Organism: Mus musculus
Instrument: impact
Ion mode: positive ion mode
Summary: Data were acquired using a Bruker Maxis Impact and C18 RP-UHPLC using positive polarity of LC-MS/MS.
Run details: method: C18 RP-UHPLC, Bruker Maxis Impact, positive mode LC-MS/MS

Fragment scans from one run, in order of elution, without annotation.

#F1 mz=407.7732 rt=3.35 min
moz = { 70.0677,84.0464,84.0830,86.0988,115.0882,120.0829,129.1040,132.1038,136.0780,193.1371,196.1466,197.1315,225.1717,253.1695 };
intensity = { 17,20,36,43,16,15,100,17,89,15,19,42,12,29 };

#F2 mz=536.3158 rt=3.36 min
moz = { 84.0821,86.0980,110.0728,120.0823,129.1040,131.1189,136.0772,159.0949,166.0887,239.1543,242.1526,260.1452,267.1377,309.1977 };
intensity = { 13,22,14,100,79,16,19,24,17,15,15,14,17,11 };

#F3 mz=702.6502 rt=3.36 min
moz = { 70.0672,129.1042,130.0517,147.0785,173.1311,183.1520,198.1270,201.1267,216.1012,216.1381,226.1223,354.2199,425.2583,524.3279 };
intensity = { 14,27,89,100,76,15,15,32,16,13,43,35,29,22 };

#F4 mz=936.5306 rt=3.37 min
moz = { 173.1311,226.1223,354.2191,425.2578,515.2907,524.3275,730.4219,732.4435,732.9457,781.9797,782.4805,782.9819,843.5074,936.5303 };
intensity = { 10,10,15,8,8,10,10,21,16,25,22,10,11,100 };

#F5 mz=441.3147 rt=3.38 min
moz = { 70.0672,84.0836,86.0986,120.0826,129.1062,136.0776,183.1518,184.1558,199.1833,211.1477,212.1523,227.1773,231.1745,324.2329 };
intensity = { 8,2,11,7,7,4,100,11,9,42,6,4,12,5 };

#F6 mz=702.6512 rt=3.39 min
moz = { 84.0466,86.0987,129.1044,130.0521,147.0789,173.1317,183.1528,201.1267,216.1019,216.1382,226.1227,354.2207,425.2593,524.3286 };
intensity = { 15,15,38,88,100,81,16,34,18,15,47,39,31,22 };

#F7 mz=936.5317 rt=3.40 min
moz = { 173.1315,201.1268,226.1222,354.2206,425.2587,524.3284,730.4236,732.4458,732.9467,781.9801,782.4817,782.9835,843.5043,936.5307 };
intensity = { 20,14,21,27,14,18,14,26,22,33,30,15,14,100 };

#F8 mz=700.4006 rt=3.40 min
moz = { 86.0984,129.1043,130.0519,147.0788,169.1361,173.1315,183.1526,198.1278,201.1274,216.1017,226.1227,354.2201,425.2593,524.3280 };
intensity = { 18,44,92,100,17,83,19,17,32,18,49,35,31,21 };

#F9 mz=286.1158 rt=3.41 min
moz = { 123.0460,124.0537,135.0830,136.0817,141.0052,149.0614,151.0591,155.0184,163.0786,164.0856,165.0898,179.0549,197.0659,198.0697 };
intensity = { 10,5,19,5,4,6,9,5,100,75,6,11,31,6 };

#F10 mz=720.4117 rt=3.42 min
moz = { 84.0466,101.0730,129.1044,173.1316,200.1066,201.0910,201.1268,216.1018,218.1173,226.1229,354.2206,425.2595,524.3290,706.3755 };
intensity = { 23,30,36,100,78,78,38,21,41,60,50,38,32,20 };

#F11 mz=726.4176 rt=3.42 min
moz = { 129.1048,130.0525,147.0787,169.1368,173.1319,185.1683,197.1317,213.1636,226.1231,354.2207,356.1992,425.2582,524.3289,621.3833 };
intensity = { 21,46,60,96,22,100,47,42,70,55,21,58,51,22 };

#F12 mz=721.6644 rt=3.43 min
moz = { 70.0675,84.0466,101.0729,129.1045,173.1317,200.1067,201.0907,201.1269,218.1175,226.1228,354.2203,425.2596,524.3292,706.3745 };
intensity = { 22,23,31,35,100,78,78,41,41,60,52,40,33,24 };

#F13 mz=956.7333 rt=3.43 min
moz = { 173.1321,215.1429,226.1230,243.1387,354.2202,524.3293,730.4240,732.4451,732.9472,781.9813,782.4830,782.9841,843.5095,956.7323 };
intensity = { 37,38,38,45,54,37,36,81,54,100,74,30,38,48 };

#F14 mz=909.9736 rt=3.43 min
moz = { 200.1066,243.1136,253.1237,328.1680,372.1585,585.3099,662.8489,727.3741,727.8746,783.9141,784.4160,819.4355,819.9350,909.9734 };
intensity = { 39,30,26,30,40,72,24,45,34,30,28,29,25,100 };

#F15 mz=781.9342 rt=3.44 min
moz = { 136.0780,181.1005,229.0979,240.1390,257.1656,268.1709,276.1395,277.1241,292.1346,294.1497,381.2569,420.1959,699.3924,781.9343 };
intensity = { 98,49,39,39,40,45,49,51,100,45,51,52,39,66 };

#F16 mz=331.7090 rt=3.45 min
moz = { 86.0984,110.0256,112.0889,113.1092,120.0829,141.1046,155.1208,166.0893,175.1219,200.1430,253.1703,288.2084,305.1663,322.1935 };
intensity = { 47,20,24,30,40,61,32,32,59,20,59,100,63,85 };

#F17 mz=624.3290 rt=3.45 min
moz = { 245.0809,476.0031,477.9967,540.0156,558.0252,622.0397 };
intensity = { 2,2,4,11,4,100 };

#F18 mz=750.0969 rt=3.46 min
moz = { 169.1367,185.1680,197.1321,200.1063,201.0910,213.1634,218.1176,226.1227,310.2180,354.2201,425.2583,524.3282,621.3832,720.4540 };
intensity = { 93,100,47,53,53,51,36,58,22,51,54,57,24,22 };

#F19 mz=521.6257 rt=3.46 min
moz = { 84.0466,84.0831,86.0985,110.0731,115.0886,120.0834,129.1042,136.0777,156.0794,197.1313,226.1220,253.1700,268.1707,515.3590 };
intensity = { 20,20,38,94,19,26,62,63,100,17,30,30,16,20 };

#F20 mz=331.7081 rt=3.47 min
moz = { 86.0983,110.0252,112.0884,113.1090,120.0825,141.1043,155.1199,166.0886,175.1213,253.1699,263.1438,288.2074,305.1655,322.1925 };
intensity = { 54,25,30,34,45,66,33,31,67,58,20,100,65,79 };

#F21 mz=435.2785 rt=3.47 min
moz = { 86.0976,110.0724,115.0881,120.0823,129.1061,175.1217,185.1048,253.1720,263.1432,271.1826,288.2075,289.2095,305.1666,435.2780 };
intensity = { 24,10,11,20,11,23,12,32,11,11,100,16,28,74 };

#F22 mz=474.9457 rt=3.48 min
moz = { 84.0461,84.0825,86.0980,120.0826,129.1042,130.0514,136.0774,147.0786,183.1517,207.1163,226.1215,229.1215,244.1323,444.2562 };
intensity = { 14,12,15,100,62,65,34,42,18,14,15,10,19,10 };

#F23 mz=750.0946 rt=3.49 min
moz = { 86.0983,129.1044,169.1360,185.1679,197.1319,200.1059,201.0898,213.1627,218.1163,226.1217,310.2182,354.2195,425.2570,524.3286 };
intensity = { 25,24,88,100,55,60,53,55,40,67,28,49,58,51 };

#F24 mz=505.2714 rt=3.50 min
moz = { 70.0670,86.0978,120.0818,166.0879,197.1305,199.1099,200.1130,215.1411,227.1050,228.1081,243.1366,279.1731,340.1905,505.2715 };
intensity = { 12,8,9,17,7,100,11,27,100,12,8,14,17,8 };

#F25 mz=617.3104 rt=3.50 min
moz = { 86.0978,120.0817,132.1031,169.1354,197.1304,216.1002,217.1370,219.1360,245.1309,326.1749,327.1751,328.1703,371.1968,540.0103 };
intensity = { 35,35,66,85,82,39,37,87,40,100,37,39,46,43 };

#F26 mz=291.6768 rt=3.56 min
moz = { 70.0667,86.0978,103.0553,112.0880,120.0821,121.0854,166.0884,185.1052,194.1193,211.1463,253.1684,254.1719,259.1577,270.1944 };
intensity = { 5,6,10,11,100,8,5,14,9,8,48,6,11,6 };

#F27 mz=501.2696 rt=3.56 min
moz = { 84.0823,86.0980,110.0715,120.0820,129.1033,136.0765,173.1305,226.1564,239.1531,249.1022,256.1481,284.1416,287.1527,451.2707 };
intensity = { 26,26,23,20,100,71,19,20,15,14,16,17,17,16 };

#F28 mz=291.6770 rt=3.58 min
moz = { 70.0672,86.0979,103.0556,112.0881,115.0881,120.0820,121.0853,143.0829,185.1054,194.1200,211.1466,253.1690,254.1713,259.1580 };
intensity = { 6,5,11,11,4,100,9,4,12,8,7,38,5,9 };

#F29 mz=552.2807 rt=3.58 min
moz = { 136.0770,137.0801,165.0563,182.0831,183.1514,211.1465,247.1102,268.1686,292.1325,293.1172,299.1424,300.1455,327.1376,351.2068 };
intensity = { 100,10,13,19,26,14,10,16,11,15,58,12,31,13 };

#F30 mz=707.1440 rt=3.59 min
moz = { 120.0820,129.1036,166.0881,216.0999,216.1366,226.1211,237.1258,354.2177,425.2553,530.2985,632.3804,643.3844,681.9172,682.4184 };
intensity = { 64,45,100,37,30,43,41,35,23,36,26,46,27,30 };

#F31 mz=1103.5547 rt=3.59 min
moz = { 268.1690,299.1423,327.1378,369.2179,426.2077,497.2777,660.3430,678.3536,679.3565,680.3590,777.4227,794.4178,922.4779,1103.5546 };
intensity = { 5,5,11,8,6,9,7,100,36,9,10,6,5,41 };

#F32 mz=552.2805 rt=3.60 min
moz = { 136.0770,137.0800,165.0562,182.0831,183.1512,211.1467,247.1108,268.1689,292.1325,293.1169,299.1423,300.1454,327.1374,351.2066 };
intensity = { 100,9,11,17,24,14,9,14,10,14,49,10,24,11 };

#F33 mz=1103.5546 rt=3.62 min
moz = { 268.1689,299.1425,327.1375,369.2181,426.2068,497.2782,660.3411,678.3532,679.3564,680.3579,777.4215,794.4178,922.4777,1103.5537 };
intensity = { 4,5,13,9,7,10,7,100,36,8,9,5,4,35 };

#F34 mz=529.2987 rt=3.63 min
moz = { 86.0977,120.0821,129.1035,136.0770,165.0565,182.0831,183.1512,207.1152,226.1210,244.1319,247.1107,292.1321,293.1172,444.2550 };
intensity = { 16,97,57,100,41,49,33,20,15,24,21,25,22,17 };

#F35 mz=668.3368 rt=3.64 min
moz = { 120.0822,136.0771,199.1101,227.1052,228.1083,243.1368,261.1471,283.1473,284.1507,311.1428,340.1908,358.2018,359.2044,521.2666 };
intensity = { 9,14,25,44,5,16,9,16,3,5,5,100,21,5 };

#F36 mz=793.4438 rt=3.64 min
moz = { 120.0821,129.1038,183.1513,211.1465,244.1315,292.1324,293.1170,310.1437,339.2068,520.2826,521.2861,591.3214,702.9061,793.4436 };
intensity = { 22,28,29,19,16,48,44,45,30,49,14,21,14,100 };

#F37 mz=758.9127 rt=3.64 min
moz = { 120.0821,129.1033,166.0881,173.1304,201.1255,226.1213,237.1259,344.1870,354.2173,425.2562,524.3250,730.4171,732.4398,732.9417 };
intensity = { 46,18,100,50,27,35,51,19,34,22,20,31,26,19 };

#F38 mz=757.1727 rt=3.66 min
moz = { 101.0723,120.0818,129.1034,166.0880,173.1305,201.1254,226.1213,237.1260,354.2176,425.2563,524.3250,730.4179,732.4394,732.9420 };
intensity = { 19,57,22,100,53,28,37,50,38,23,22,34,28,21 };

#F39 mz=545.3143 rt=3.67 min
moz = { 130.0665,132.0822,159.0933,160.0963,170.0618,183.1151,187.0886,200.1412,204.1153,215.1203,287.1532,298.1220,315.1487,316.1505 };
intensity = { 9,8,100,12,37,8,19,10,35,10,9,28,40,9 };

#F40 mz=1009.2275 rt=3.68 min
moz = { 173.1300,201.1252,226.1209,354.2180,425.2548,524.3260,730.4157,732.4405,732.9417,781.9758,782.4763,782.9771,843.5027,1009.2280 };
intensity = { 15,10,14,20,10,10,11,22,18,34,31,15,12,100 };

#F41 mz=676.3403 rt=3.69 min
moz = { 86.0980,120.0820,136.0767,137.0802,157.1347,182.0831,185.1302,283.1465,284.1504,311.1414,329.1527,330.1557,348.1959,349.1978 };
intensity = { 7,26,100,11,10,9,25,34,7,16,31,6,26,6 };

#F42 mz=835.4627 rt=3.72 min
moz = { 136.0766,240.0997,242.1521,243.1361,260.1625,334.1789,371.1953,389.2060,419.2686,447.2637,463.2225,576.3076,704.3666,835.4628 };
intensity = { 52,15,14,28,22,74,23,19,17,18,21,31,25,100 };

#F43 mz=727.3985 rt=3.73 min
moz = { 86.0977,129.1035,136.0765,181.0986,183.1509,203.1410,211.1456,226.1209,292.1312,299.1404,300.1942,301.1974,327.1367,421.1761 };
intensity = { 16,17,44,18,36,19,40,12,24,44,100,15,35,13 };

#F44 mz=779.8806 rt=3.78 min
moz = { 86.0976,120.0816,136.0762,185.0927,233.1666,234.1699,245.1877,246.1908,253.1205,261.1617,262.1647,350.1739,392.2578,393.2610 };
intensity = { 5,24,5,2,100,12,24,3,3,89,11,9,40,7 };

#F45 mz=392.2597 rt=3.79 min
moz = { 86.0981,103.0557,120.0823,121.0853,132.1031,233.1677,234.1706,245.1890 };
intensity = { 17,3,100,10,2,21,3,6 };

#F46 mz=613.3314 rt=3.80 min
moz = { 120.0821,129.1040,141.1034,169.0990,186.1262,199.1102,201.1262,217.1364,219.1520,220.1546,227.1055,245.1316,247.1478,326.1750 };
intensity = { 100,21,13,18,10,16,12,33,80,12,38,17,37,16 };

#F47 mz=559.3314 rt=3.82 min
moz = { 86.0983,120.0827,129.1043,136.0778,185.1680,213.1640,216.1018,228.1388,244.0965,305.1664,322.1937,358.1398,435.2776,548.3635 };
intensity = { 55,23,19,40,100,32,19,27,53,21,26,31,29,18 };

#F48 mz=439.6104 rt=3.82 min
moz = { 84.0824,86.0988,120.0827,121.0859,129.1039,130.1075,145.0320,166.0888,177.0577,197.1666,228.1380,229.0981,242.1909,342.1827 };
intensity = { 15,28,100,10,85,7,10,26,19,10,12,13,11,16 };

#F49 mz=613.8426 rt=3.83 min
moz = { 120.0827,136.0776,156.0795,173.1317,201.1266,217.1369,245.1322,300.1967,337.2284,365.2257,366.2197,423.2419,520.2963,521.2998 };
intensity = { 23,29,40,87,100,29,16,34,28,22,21,17,81,26 };

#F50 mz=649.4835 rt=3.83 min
moz = { 84.0465,86.0982,101.0729,102.0567,110.0732,129.1043,132.1036,197.1315,215.1429,226.1219,243.1375,253.1707,515.3580,627.9166 };
intensity = { 65,71,37,47,38,96,62,47,38,83,100,39,56,42 };

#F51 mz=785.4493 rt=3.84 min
moz = { 70.0674,84.0461,86.0981,101.0730,120.0826,129.1049,166.0891,198.1269,201.1265,226.1234,237.1276,354.2196,515.3596,524.3322 };
intensity = { 32,31,82,36,65,75,100,30,32,87,62,30,31,33 };

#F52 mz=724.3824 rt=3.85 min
moz = { 86.0982,169.1367,197.1320,215.1430,233.1537,326.1769,327.1776,475.2282,542.7606,543.2619,551.7660,570.3029,658.8347,671.3508 };
intensity = { 18,47,45,25,100,65,18,21,33,25,22,19,20,17 };

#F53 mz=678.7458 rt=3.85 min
moz = { 84.0465,86.0984,129.1040,136.0774,165.0576,182.0845,213.1270,226.1230,241.1228,243.1380,253.1224,372.2192,515.3621,515.8609 };
intensity = { 41,51,51,93,50,91,61,60,56,45,40,100,38,29 };

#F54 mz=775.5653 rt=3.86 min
moz = { 86.0981,129.1040,136.0778,165.0576,182.0841,226.1227,243.1385,253.1227,468.2544,506.3542,515.3596,515.8605,748.9820,749.4847 };
intensity = { 34,38,57,43,100,52,27,52,28,25,62,41,47,44 };

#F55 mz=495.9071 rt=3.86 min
moz = { 70.0671,84.0825,86.0986,120.0828,129.1044,136.0778,169.1369,173.1305,197.1308,201.1276,217.1370,394.1586,493.2166,494.2802 };
intensity = { 50,17,23,42,46,35,100,16,29,26,19,28,15,15 };

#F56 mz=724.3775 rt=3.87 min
moz = { 86.0977,132.1032,169.1353,187.1461,197.1307,215.1416,233.1521,285.1223,326.1747,327.1760,475.2242,542.7576,543.2589,570.2991 };
intensity = { 23,18,61,19,52,28,100,19,73,21,25,29,21,22 };

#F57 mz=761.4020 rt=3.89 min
moz = { 159.1147,269.1102,295.1431,323.1744,380.1761,392.1969,397.1691,410.2084,485.2453,640.3724,673.3497,682.3575,747.8785,748.3809 };
intensity = { 36,43,35,59,51,100,38,50,55,47,44,42,36,34 };

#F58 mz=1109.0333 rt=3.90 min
moz = { 183.1495,211.1443,212.1031,415.2346,416.2378,422.2407,527.2464,845.4115,845.9127,950.9595,951.4612,951.9625,952.4625,1109.0336 };
intensity = { 13,20,32,77,19,10,9,13,11,48,43,25,12,100 };

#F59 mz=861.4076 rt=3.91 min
moz = { 136.0757,157.0975,185.0922,253.1183,299.1396,300.1424,327.1345,328.1377,350.1714,351.1748,421.2086,426.2026,497.2726,660.3361 };
intensity = { 19,11,24,16,38,8,52,11,100,22,9,15,9,7 };

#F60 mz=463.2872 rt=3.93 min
moz = { 86.0962,120.0796,121.0827,132.1006,191.1160,192.1191,219.1106,220.1136,233.1626,245.1835,246.1870,261.1568,332.1933 };
intensity = { 20,100,9,3,84,11,34,5,10,18,3,3,2 };

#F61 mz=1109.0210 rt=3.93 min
moz = { 183.1473,211.1420,212.1007,415.2301,416.2331,422.2358,527.2411,845.4022,845.9040,950.9493,951.4504,951.9521,952.4531,1109.0211 };
intensity = { 13,20,32,79,19,11,9,13,11,50,45,25,12,100 };

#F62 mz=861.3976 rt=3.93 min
moz = { 136.0741,157.0952,185.0900,253.1157,299.1358,300.1391,327.1307,328.1339,350.1677,351.1711,421.2037,426.1981,497.2664,660.3287 };
intensity = { 19,10,23,16,40,7,52,11,100,21,9,14,9,6 };

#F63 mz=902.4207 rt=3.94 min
moz = { 120.0794,136.0738,199.1055,207.1106,227.1002,235.1051,283.1411,358.1939,359.1965,382.1721,383.1754,521.2549,545.2336,902.4202 };
intensity = { 14,7,7,10,20,35,8,100,20,46,12,19,8,11 };

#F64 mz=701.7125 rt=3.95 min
moz = { 86.0949,101.0695,129.0993,159.0875,188.0657,199.1757,200.1784,201.1190,205.0925,227.1699,230.1079,240.1278,306.1376,331.1534 };
intensity = { 37,8,37,10,28,100,11,12,21,53,22,10,10,12 };

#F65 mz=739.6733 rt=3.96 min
moz = { 86.0950,129.0987,159.0878,183.1447,184.1039,188.0666,189.0690,205.0926,211.1395,212.0979,226.1132,243.1287,415.2251,515.3372 };
intensity = { 22,17,15,34,13,100,12,39,18,50,16,17,20,15 };

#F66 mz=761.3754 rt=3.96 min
moz = { 159.1092,269.1005,295.1333,323.1633,380.1634,392.1836,397.1562,410.1937,485.2285,640.3510,673.3267,682.3339,747.8542,748.3560 };
intensity = { 39,43,41,58,48,100,44,49,50,46,52,50,48,41 };

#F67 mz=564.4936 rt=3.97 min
moz = { 86.0947,129.0982,146.0563,157.0583,159.0867,167.0781,183.1448,184.1023,188.0669,201.1190,203.0635,212.0980,316.1411,527.2357 };
intensity = { 45,15,21,18,35,24,34,26,56,16,20,100,26,21 };

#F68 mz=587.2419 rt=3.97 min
moz = { 86.0958,120.0775,129.1002,130.0616,136.0723,137.0746,159.0874,183.1452,228.1296,249.1175,267.1279,299.1321,327.1262,384.1816 };
intensity = { 11,35,15,8,100,15,13,10,8,8,8,28,8,10 };

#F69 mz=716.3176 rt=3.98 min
moz = { 136.0689,182.0722,228.1228,233.1180,234.1209,243.0976,261.1114,345.1296,357.1349,442.1772,443.1798,470.2145,600.2491,617.2752 };
intensity = { 58,15,19,100,16,19,56,38,20,79,23,19,15,28 };

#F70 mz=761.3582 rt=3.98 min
moz = { 120.0751,159.1052,269.0939,323.1577,380.1542,392.1754,397.1473,410.1840,485.2164,640.3358,673.3114,682.3198,747.8360,748.3383 };
intensity = { 43,41,52,67,57,100,49,47,54,50,46,53,45,46 };

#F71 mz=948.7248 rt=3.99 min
moz = { 129.0966,136.0694,147.0701,233.1177,261.1115,292.1158,424.1669,635.3223,699.3472,699.8518,772.8787,928.4783,936.9760,937.4773 };
intensity = { 55,82,71,89,96,80,51,56,100,75,55,69,47,56 };

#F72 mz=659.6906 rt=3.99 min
moz = { 129.0964,130.0592,159.0843,200.1306,231.1600,298.1045,315.1308,439.7265,440.2272,496.2657,539.2886,595.8261,596.3290,652.3649 };
intensity = { 92,31,100,33,27,19,22,52,26,32,31,32,23,20 };

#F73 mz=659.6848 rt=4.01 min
moz = { 129.0952,130.0578,159.0829,200.1281,231.1576,298.1024,315.1282,439.7224,440.2233,496.2609,496.7623,539.2823,595.8214,596.3222 };
intensity = { 90,32,100,32,23,20,20,53,27,33,20,31,29,23 };

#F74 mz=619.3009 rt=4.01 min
moz = { 120.0742,169.0876,204.1230,217.1218,219.1372,220.1403,227.0902,245.1156,247.1306,326.1530,351.1841,450.2471,460.7228,539.9763 };
intensity = { 78,13,17,34,100,16,41,22,59,35,26,13,17,15 };

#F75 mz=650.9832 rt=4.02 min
moz = { 120.0742,121.0772,129.0948,141.0937,169.0878,199.0968,217.1219,219.1371,220.1401,227.0901,243.1216,245.1149,247.1306,326.1534 };
intensity = { 100,11,14,14,22,15,35,85,14,38,9,18,43,19 };

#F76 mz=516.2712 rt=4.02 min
moz = { 126.0147,147.1086,159.1081,161.1233,173.1235,208.0520,213.1525,319.2246,337.2343,338.2392,355.2449,462.2415,463.2439,480.2522 };
intensity = { 98,15,26,29,17,21,17,29,100,31,35,92,25,40 };

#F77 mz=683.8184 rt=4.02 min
moz = { 120.0742,129.0949,169.0879,199.0968,217.1212,219.1371,220.1400,227.0901,245.1149,247.1303,318.1630,326.1532,372.1920,480.2200 };
intensity = { 78,23,16,24,32,100,17,61,24,74,19,32,38,16 };

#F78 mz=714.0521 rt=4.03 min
moz = { 101.0679,129.0982,130.0609,136.0713,159.0864,200.1329,231.1629,298.1091,315.1350,620.8234,621.3241,677.3627,677.8655,678.3658 };
intensity = { 15,94,29,17,100,27,24,22,29,49,35,47,38,18 };

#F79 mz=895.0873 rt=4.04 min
moz = { 295.1306,323.1610,392.1802,395.2161,410.1906,491.2455,526.2538,601.3152,640.3458,641.3480,673.3154,685.8027,882.9067,883.4103 };
intensity = { 18,44,63,22,39,30,23,51,100,36,17,24,20,20 };

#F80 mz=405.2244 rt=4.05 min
moz = { 86.0940,112.0825,113.1026,120.0769,141.0967,155.1121,166.0801,183.1072,200.1332,253.1572,259.1460,270.1818,313.1451,322.1766 };
intensity = { 28,19,19,100,27,24,30,16,36,65,27,15,14,16 };

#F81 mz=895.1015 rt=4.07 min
moz = { 120.0788,219.1450,323.1666,392.1864,395.2216,410.1965,491.2527,526.2619,543.3026,640.3550,641.3580,685.8134,882.9203,883.4231 };
intensity = { 27,20,46,63,24,43,30,23,19,100,35,21,20,21 };

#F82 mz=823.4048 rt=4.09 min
moz = { 120.0788,159.1095,226.1149,295.1348,323.1653,392.1853,395.2216,410.1949,473.2029,491.2521,578.2684,640.3521,775.3750,775.8762 };
intensity = { 32,34,27,35,65,100,28,51,29,27,33,70,31,35 };

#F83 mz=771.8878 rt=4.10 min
moz = { 129.0991,136.0729,147.0737,159.0879,182.0779,249.1545,256.1388,262.0984,284.1341,399.1591,515.3420,545.2247,546.2276,659.2667 };
intensity = { 23,46,40,28,34,30,36,52,37,56,22,100,30,24 };

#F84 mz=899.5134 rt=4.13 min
moz = { 227.0983,315.1397,326.1652,339.1961,355.2279,443.1965,491.2415,541.3030,545.2982,669.3589,735.3572,768.4262,769.4279,899.5048 };
intensity = { 25,48,30,21,77,21,76,26,22,38,55,51,24,100 };

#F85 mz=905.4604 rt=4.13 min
moz = { 217.1294,227.0983,245.1236,268.1609,326.1653,471.2146,491.2410,492.2440,570.2817,735.3577,736.3606,737.3630,740.3846,905.4598 };
intensity = { 15,33,15,13,38,15,100,27,16,68,32,8,14,40 };

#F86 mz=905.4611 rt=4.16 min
moz = { 182.0777,217.1297,227.0983,253.1136,268.1610,326.1652,471.2141,491.2402,492.2437,515.3409,570.2807,735.3580,736.3605,905.4600 };
intensity = { 27,16,37,16,17,40,17,100,26,16,16,64,30,35 };

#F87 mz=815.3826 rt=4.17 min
moz = { 120.0789,136.0730,199.1040,227.0983,228.1005,279.1647,283.1391,311.1330,340.1803,341.1841,505.2561,506.2592,650.3067,815.3810 };
intensity = { 15,10,22,83,9,17,18,11,53,11,100,31,10,10 };

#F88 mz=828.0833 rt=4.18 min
moz = { 219.1291,323.1674,380.1655,392.1844,410.1971,485.2303,485.7311,673.3309,682.3371,747.8571,748.3583,821.3856,821.8904,822.3902 };
intensity = { 88,62,48,100,54,51,36,44,38,54,41,60,56,40 };

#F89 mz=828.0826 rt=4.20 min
moz = { 219.1298,269.1025,323.1656,380.1628,392.1861,410.1968,485.2305,491.2523,673.3271,682.3389,747.8562,748.3564,821.3890,821.8928 };
intensity = { 85,35,52,41,100,54,56,41,49,40,49,41,63,63 };

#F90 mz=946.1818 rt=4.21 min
moz = { 136.0727,199.1044,233.1460,249.1550,277.1494,292.1235,312.1851,330.1958,331.1996,405.2060,431.2416,462.2271,641.3741,853.1317 };
intensity = { 46,28,18,69,33,17,18,100,19,36,25,19,40,18 };

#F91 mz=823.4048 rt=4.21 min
moz = { 120.0790,212.1355,219.1297,226.1138,323.1639,392.1845,395.2216,410.1968,485.2313,491.2528,673.3266,682.3400,747.8547,821.3881 };
intensity = { 41,26,44,33,52,100,27,59,29,30,30,29,27,43 };
